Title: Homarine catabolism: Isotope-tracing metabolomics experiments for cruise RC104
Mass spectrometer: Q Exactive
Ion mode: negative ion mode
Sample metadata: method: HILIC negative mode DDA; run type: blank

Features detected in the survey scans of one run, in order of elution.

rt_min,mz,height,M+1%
15.51,121.0283,2.8e4,-
15.54,212.1327,2.5e4,-
15.54,221.1540,1.1e4,-
15.56,212.0184,3.0e4,-
15.56,136.9783,1.4e4,-
15.58,92.0322,1.6e4,-
15.58,76.0027,1.2e4,-
15.58,203.0930,1.2e4,-
15.60,61.0361,4.0e4,-
15.60,212.1310,3.4e4,-
15.60,128.9668,2.2e4,-
15.60,129.0545,1.5e4,-
15.60,160.9484,1.4e4,-
15.62,141.0003,6.8e4,-
15.62,292.9136,1.7e4,-
15.62,152.9825,1.2e4,-
15.64,131.0352,6.8e4,-
15.64,211.9118,3.2e4,-
15.64,152.0455,2.6e4,-
15.64,196.9275,1.6e4,-
15.64,212.0254,1.5e4,-
15.66,61.1150,7.7e4,-
15.66,61.0169,4.7e4,-
15.66,61.0165,4.0e4,-
15.66,208.9492,2.6e4,-
15.68,133.0315,3.0e4,-
15.71,270.0655,1.9e4,-
15.71,160.0619,1.8e4,-
15.71,63.9912,1.4e4,-
15.71,211.0666,1.2e4,-
15.73,177.0773,2.9e4,-
15.73,67.0288,1.6e4,-
15.73,154.0611,1.5e4,-
15.73,158.9553,1.4e4,-
15.73,164.0820,1.4e4,-
15.73,160.9533,1.3e4,-
15.75,144.0556,3.7e4,-
15.75,201.0773,1.3e4,-
15.75,245.9135,1.3e4,-
15.77,194.9298,4.7e4,-
15.77,99.9245,2.8e4,-
15.77,114.9850,1.4e4,-
15.79,141.0003,6.8e4,-
15.79,135.0665,1.8e4,-
15.79,117.0194,1.8e4,-
15.81,61.1148,4.2e4,-
15.81,149.0458,3.9e4,-
15.81,284.2674,1.7e4,-
15.81,115.0289,1.2e4,-
15.84,117.0445,1.2e4,-
15.88,84.0190,2.2e4,-
15.88,178.0613,2.0e4,-
15.88,179.0566,1.7e4,-
15.88,151.0615,1.6e4,-
15.88,115.0137,1.5e4,-
15.90,119.0238,2.6e4,-
15.90,158.0714,1.6e4,-
15.90,132.0192,1.4e4,-
15.90,135.0189,1.3e4,-
15.92,141.0003,6.0e4,-
15.92,61.0266,1.5e4,-
15.92,154.0864,1.3e4,-
15.94,61.1150,8.3e4,-
15.94,211.2789,4.8e4,-
15.94,138.9363,1.7e4,-
15.94,199.1696,1.5e4,-
15.94,61.0255,1.3e4,-
15.94,122.9664,1.2e4,-
15.97,261.9129,1.6e4,-
15.97,249.9659,1.2e4,-
15.99,293.1758,1.8e4,-
15.99,308.8912,1.5e4,-
15.99,125.8991,1.4e4,-
15.99,212.3618,1.2e4,-
16.01,157.0510,6.7e4,-
16.01,150.9584,4.3e4,-
16.01,210.0590,3.6e4,-
16.01,212.1327,3.0e4,-
16.01,61.0171,2.4e4,-
16.01,135.0301,2.3e4,-
16.01,122.0711,1.8e4,-
16.01,191.0566,1.7e4,-
16.01,137.0458,1.4e4,-
16.01,232.9238,1.2e4,-
16.01,194.9693,1.1e4,-
16.03,253.9022,1.3e4,-
16.03,222.9142,1.2e4,-
16.06,121.0282,2.9e4,-
16.06,157.0107,1.4e4,-
16.08,212.2363,2.9e4,-
16.08,76.9865,1.5e4,-
16.08,250.9628,1.3e4,-
16.09,61.0364,2.5e4,-
16.09,138.9363,1.9e4,-
16.09,221.1540,1.3e4,-
16.12,90.0084,3.6e4,-
16.13,263.9114,2.5e4,-
16.13,120.0191,2.2e4,-
16.13,274.9090,1.8e4,-
16.15,288.9577,1.5e4,-
16.15,262.9013,1.2e4,-
16.17,121.0282,2.2e4,-
16.17,242.9216,1.6e4,-
16.19,212.0183,3.2e4,-
16.19,99.9245,2.9e4,-
16.19,273.9250,1.3e4,-
16.22,61.1150,8.1e4,-
16.22,125.0345,5.4e4,-
16.22,151.0502,2.0e4,-
16.22,158.0351,1.7e4,-
16.22,67.0288,1.6e4,-
16.22,169.0511,1.4e4,-
16.22,159.0303,1.2e4,-
16.24,93.0081,4.9e4,-
16.24,173.0824,2.8e4,-
16.24,187.0617,2.6e4,-
16.24,137.0458,2.2e4,-
16.24,126.0297,1.7e4,-
16.24,107.0367,1.6e4,-
16.24,225.0887,1.4e4,-
16.24,157.0109,1.4e4,-
16.24,179.0566,1.3e4,-
16.24,141.0658,1.2e4,-
16.24,203.0930,1.2e4,-
16.26,61.0260,1.4e4,-
16.26,94.0398,1.2e4,-
16.28,177.0773,3.5e4,-
16.28,183.0670,1.3e4,-
16.30,148.1121,4.4e4,-
16.30,194.9299,2.6e4,-
16.30,61.0056,1.2e4,-
16.33,96.9761,3.0e4,-
16.33,104.0241,2.2e4,-
16.33,84.0190,1.9e4,-
16.33,94.0034,1.8e4,-
16.33,314.8810,1.7e4,-
16.33,123.7182,1.2e4,-
16.33,199.9564,1.1e4,-
16.35,141.0003,6.6e4,-
16.35,66.0085,6.6e4,-
16.35,61.0164,6.1e4,-
16.35,156.9384,1.9e4,-
16.35,76.0027,1.7e4,-
16.35,168.0769,1.3e4,-
16.35,61.0041,1.2e4,-
16.35,61.0024,1.2e4,-
16.36,61.0169,6.9e4,-
16.36,241.9228,1.9e4,-
16.36,102.9874,1.3e4,-
16.36,265.9098,1.3e4,-
16.38,245.9134,2.1e4,-
16.41,61.1151,7.3e4,-
16.41,211.2787,5.1e4,-
16.41,184.0066,1.5e4,-
16.43,150.9584,5.3e4,-
16.43,235.1209,1.7e4,-
16.43,122.0711,1.3e4,-
16.45,143.9145,3.8e4,-
16.45,274.9218,1.7e4,-
16.45,135.0188,1.6e4,-
16.47,212.2382,2.2e4,-
16.47,90.9322,1.2e4,-
16.47,221.1540,1.2e4,-
16.47,268.8984,1.2e4,-
16.49,264.9104,1.7e4,-
16.49,158.0462,1.4e4,-
16.49,251.9205,1.2e4,-
16.49,138.9364,1.2e4,-
16.49,157.0107,1.2e4,-
16.49,199.9374,1.2e4,-
16.49,254.9125,1.2e4,-
16.51,275.8911,1.2e4,-
16.54,117.9274,2.1e4,-
16.54,250.9219,1.8e4,-
16.54,191.0931,1.6e4,-
16.54,220.9441,1.5e4,-
16.56,121.0282,2.6e4,-
16.56,141.0294,1.5e4,-
16.57,211.9115,2.9e4,-
16.57,131.0815,1.8e4,-
16.57,267.9024,1.5e4,-
16.57,212.0255,1.3e4,-
16.57,155.0451,1.3e4,-
16.62,157.0106,1.2e4,-
16.62,179.9412,1.2e4,-
16.62,85.0394,1.2e4,-
16.64,152.9538,1.2e4,-
16.64,276.9421,1.2e4,-
16.66,149.9616,4.8e4,-
16.66,264.4120,1.5e4,-
16.66,250.9627,1.3e4,-
16.66,61.0201,1.2e4,-
16.68,141.0003,6.3e4,-
16.68,187.9299,1.5e4,-
16.70,198.0779,2.6e4,-
16.70,137.0539,1.5e4,-
16.72,159.0303,1.8e4,-
16.72,84.0271,1.6e4,-
16.72,212.1231,1.5e4,-
16.72,203.0930,1.5e4,-
16.72,132.0192,1.3e4,-
16.72,90.9322,1.2e4,-
16.74,209.0087,1.8e4,-
16.74,255.9227,1.4e4,-
16.77,61.0168,7.0e4,-
16.77,316.9013,2.4e4,-
16.77,262.9013,1.8e4,-
16.77,134.9848,1.6e4,-
16.77,76.0027,1.6e4,-
16.77,191.0567,1.2e4,-
16.79,141.0003,6.4e4,-
16.79,288.9578,1.9e4,-
16.79,319.8853,1.6e4,-
16.81,98.9655,8.1e4,-
16.81,98.9478,2.6e4,-
16.81,304.8861,1.5e4,-
16.81,79.0289,1.3e4,-
16.83,254.9126,1.8e4,-
16.83,165.0184,1.6e4,-
16.83,212.8767,1.2e4,-
16.85,61.0362,3.3e4,-
16.85,125.0708,1.6e4,-
16.85,244.9249,1.5e4,-
16.85,61.0041,1.3e4,-
16.87,61.1146,5.2e4,-
16.87,194.9051,1.4e4,-
16.87,221.9429,1.2e4,-
16.87,296.8975,1.2e4,-
16.89,290.9222,1.3e4,-
16.89,298.9034,1.3e4,-
16.89,243.0997,1.2e4,-
16.91,96.9761,3.7e4,-
16.91,317.9023,1.3e4,-
16.91,275.8909,1.2e4,-
16.94,150.9584,4.6e4,-
16.94,166.0534,4.2e4,-
16.94,208.9492,3.8e4,-
16.94,61.0358,3.5e4,-
16.94,166.9516,1.9e4,-
16.96,61.1150,6.2e4,-
16.96,135.0189,1.7e4,-
16.96,250.9219,1.6e4,-
16.96,204.0882,1.6e4,-
16.98,107.0367,2.0e4,-
16.98,176.0821,1.6e4,-
16.98,158.0462,1.5e4,-
16.98,169.0511,1.3e4,-
16.98,122.0711,1.2e4,-
16.98,97.0030,1.2e4,-
17.01,61.0169,5.7e4,-
17.01,293.1758,1.4e4,-
17.02,66.0084,6.8e4,-
17.02,160.0507,4.2e4,-
17.02,96.0078,3.7e4,-
17.02,84.0190,3.2e4,-
17.02,166.0613,3.0e4,-
17.02,200.0934,2.4e4,-
17.02,117.0194,2.3e4,-
17.02,193.0724,2.3e4,-
17.02,100.0027,2.1e4,-
17.02,205.0727,2.0e4,-
17.02,156.0557,1.7e4,-
17.02,158.0714,1.5e4,-
17.02,84.0442,1.4e4,-
17.02,230.1043,1.1e4,-
17.05,155.9993,3.5e4,-
17.05,136.9783,1.6e4,-
17.05,338.8956,1.3e4,-
17.05,211.7866,1.2e4,-
17.06,121.0282,2.2e4,-
17.06,125.8989,1.2e4,-
17.08,212.0253,1.3e4,-
17.08,93.0445,1.2e4,-
17.10,141.0003,7.8e4,-
17.10,67.0288,2.3e4,-
17.10,220.9441,1.8e4,-
17.10,129.0294,1.2e4,-
17.13,300.9238,1.8e4,-
17.13,211.0665,1.4e4,-
17.13,206.1623,1.4e4,-
17.13,284.2675,1.3e4,-
17.13,265.9099,1.2e4,-
17.13,316.8935,1.2e4,-
17.15,94.0034,2.8e4,-
17.15,248.9651,2.0e4,-
17.15,245.9135,1.7e4,-
17.15,128.0341,1.6e4,-
17.15,215.0821,1.5e4,-
17.15,262.9120,1.4e4,-
17.17,61.0169,6.9e4,-
17.17,121.0283,3.6e4,-
17.17,212.0174,3.3e4,-
17.17,174.0664,2.3e4,-
17.17,212.2367,2.2e4,-
17.17,171.1382,1.9e4,-
17.17,322.9183,1.6e4,-
17.17,230.9543,1.5e4,-
17.20,211.2790,4.8e4,-
17.20,212.8743,4.8e4,-
17.20,199.9564,1.5e4,-
17.22,126.0297,2.4e4,-
17.22,157.0106,1.7e4,-
17.22,264.9105,1.6e4,-
17.22,262.4136,1.2e4,-
17.23,90.0084,4.7e4,-
17.23,119.0238,3.2e4,-
17.23,89.0132,2.8e4,-
17.23,61.0258,1.5e4,-
17.23,158.0351,1.3e4,-
17.23,212.1232,1.2e4,-
17.25,61.0164,2.5e4,-
17.25,267.9023,1.6e4,-
17.25,76.9967,1.5e4,-
17.25,176.0457,1.4e4,-
17.25,340.9162,1.3e4,-
17.27,256.9464,4.5e4,-
17.30,189.0774,5.1e4,-
17.30,161.0459,3.8e4,-
17.30,190.0726,3.3e4,-
17.30,107.0367,2.1e4,-
17.30,274.9446,1.9e4,-
17.30,228.0884,1.8e4,-
17.30,147.0302,1.7e4,-
17.30,273.9250,1.7e4,-
17.30,147.0553,1.4e4,-
17.30,210.0777,1.3e4,-
17.30,203.9284,1.2e4,-
17.30,121.0031,1.2e4,-
17.30,85.0394,1.1e4,-
17.32,146.0349,3.5e4,-
17.32,198.0779,3.4e4,-
17.32,151.0503,2.2e4,-
17.32,298.9033,1.6e4,-
17.32,177.0409,1.4e4,-
17.32,244.9250,1.2e4,-
17.34,356.8939,1.8e4,-
17.34,253.9241,1.5e4,-
17.36,212.1319,3.6e4,-
17.36,187.9298,1.7e4,-
17.36,222.9143,1.2e4,-
17.39,207.9525,4.2e4,-
17.39,94.0398,1.7e4,-
17.39,135.0189,1.2e4,-
17.41,69.0081,2.2e4,-
17.41,84.0271,2.1e4,-
17.41,283.8798,1.5e4,-
17.41,61.0196,1.5e4,-
17.41,228.9332,1.4e4,-
17.43,150.9584,4.4e4,-
17.43,208.9491,2.9e4,-
17.43,184.0066,1.2e4,-
17.45,61.1150,7.2e4,-
17.45,211.9115,3.5e4,-
17.45,121.0282,3.2e4,-
17.45,212.2363,3.1e4,-
17.45,235.1210,1.7e4,-
17.45,211.7864,1.4e4,-
17.45,92.9586,1.3e4,-
17.47,206.1623,1.5e4,-
17.47,265.9436,1.2e4,-
17.47,297.3979,1.2e4,-
17.49,61.1152,6.4e4,-
17.49,232.9238,1.5e4,-
17.49,304.8863,1.4e4,-
17.49,157.0106,1.2e4,-
17.51,131.0352,7.9e4,-
17.51,159.0302,1.6e4,-
17.54,61.0165,5.9e4,-
17.54,215.0093,5.6e4,-
17.54,228.0695,1.8e4,-
17.54,205.0728,1.3e4,-
17.58,61.0359,3.2e4,-
17.58,237.1240,1.5e4,-
17.58,129.0546,1.5e4,-
17.58,274.9217,1.4e4,-
17.58,203.9284,1.4e4,-
17.61,119.0238,3.8e4,-
17.61,120.0191,2.7e4,-
17.61,271.9006,2.5e4,-
17.61,203.0931,2.2e4,-
17.61,174.0664,2.0e4,-
17.61,107.0366,1.8e4,-
17.61,67.0288,1.8e4,-
17.61,179.0566,1.8e4,-
17.61,118.0034,1.6e4,-
17.61,149.0539,1.5e4,-
17.61,123.0301,1.3e4,-
17.61,141.0659,1.3e4,-
17.61,122.9664,1.2e4,-
17.63,148.1121,4.2e4,-
17.63,208.9492,3.6e4,-
17.63,214.9331,3.3e4,-
17.63,116.0242,3.1e4,-
17.63,185.0825,2.0e4,-
17.63,318.8863,1.6e4,-
17.63,230.1042,1.5e4,-
17.63,115.0289,1.4e4,-
17.63,284.2675,1.2e4,-
17.65,210.0778,1.7e4,-
17.65,250.9220,1.6e4,-
